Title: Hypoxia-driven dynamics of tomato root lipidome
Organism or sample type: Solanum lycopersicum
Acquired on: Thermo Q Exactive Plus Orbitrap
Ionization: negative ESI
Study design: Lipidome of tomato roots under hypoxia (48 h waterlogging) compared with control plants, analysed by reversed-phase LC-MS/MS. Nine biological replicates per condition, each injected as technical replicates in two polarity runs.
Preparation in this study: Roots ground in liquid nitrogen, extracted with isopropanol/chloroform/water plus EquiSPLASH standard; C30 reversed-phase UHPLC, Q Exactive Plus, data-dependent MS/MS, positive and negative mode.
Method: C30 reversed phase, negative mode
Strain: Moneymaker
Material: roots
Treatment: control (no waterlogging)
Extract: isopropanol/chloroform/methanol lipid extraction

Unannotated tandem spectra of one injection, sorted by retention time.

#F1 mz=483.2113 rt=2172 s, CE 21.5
- 56.0744 (11.5)
- 73.0124 (9.9)
- 82.9490 (12.6)
- 100.9322 (15.1)
- 105.1321 (12.3)
- 112.9841 (62.6)
- 115.9192 (33.4)
- 158.9749 (100.0)

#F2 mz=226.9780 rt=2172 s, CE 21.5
- 68.9942 (7.7)
- 112.9842 (100.0)

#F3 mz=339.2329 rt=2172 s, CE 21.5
- 163.1114 (3.8)
- 339.2329 (100.0)

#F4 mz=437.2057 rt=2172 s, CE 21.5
- 68.9942 (8.8)
- 112.9842 (100.0)

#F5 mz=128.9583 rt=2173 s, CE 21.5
- 70.9974 (78.8)
- 83.9291 (23.9)
- 85.0279 (100.0)
- 101.0228 (26.3)
- 120.9001 (19.1)

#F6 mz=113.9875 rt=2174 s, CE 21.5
- 59.0487 (5.7)
- 68.9943 (100.0)
- 69.9976 (91.8)
- 113.9876 (19.0)

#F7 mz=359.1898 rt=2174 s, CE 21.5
- 57.2725 (21.1)
- 61.1039 (22.1)
- 70.8702 (78.0)
- 70.8744 (54.0)
- 85.8008 (24.1)
- 99.6488 (21.1)
- 112.9844 (56.1)
- 146.5487 (23.6)
- 163.6193 (24.2)
- 233.1656 (100.0)

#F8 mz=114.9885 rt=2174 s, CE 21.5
- 68.9942 (100.0)
- 71.0123 (5.4)
- 97.9297 (7.2)
- 99.9245 (35.7)
- 114.9883 (8.9)

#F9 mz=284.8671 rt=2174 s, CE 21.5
- 112.9842 (12.1)
- 158.8894 (11.4)
- 252.8769 (100.0)

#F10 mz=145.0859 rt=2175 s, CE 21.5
- 64.8843 (4.3)
- 70.9790 (7.4)
- 70.9830 (13.5)
- 80.0535 (4.2)
- 83.0488 (40.4)
- 95.0439 (5.1)
- 99.0800 (20.7)
- 100.9323 (35.9)
- 101.0593 (41.7)
- 115.9193 (100.0)
- 116.9194 (12.0)
- 119.0018 (5.1)
- 145.0860 (35.0)

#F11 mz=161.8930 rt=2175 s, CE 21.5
- 87.9606 (2.3)
- 100.9244 (2.6)
- 125.8717 (6.5)
- 161.8945 (100.0)

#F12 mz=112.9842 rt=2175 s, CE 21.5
- 68.9942 (100.0)
- 112.9842 (8.7)
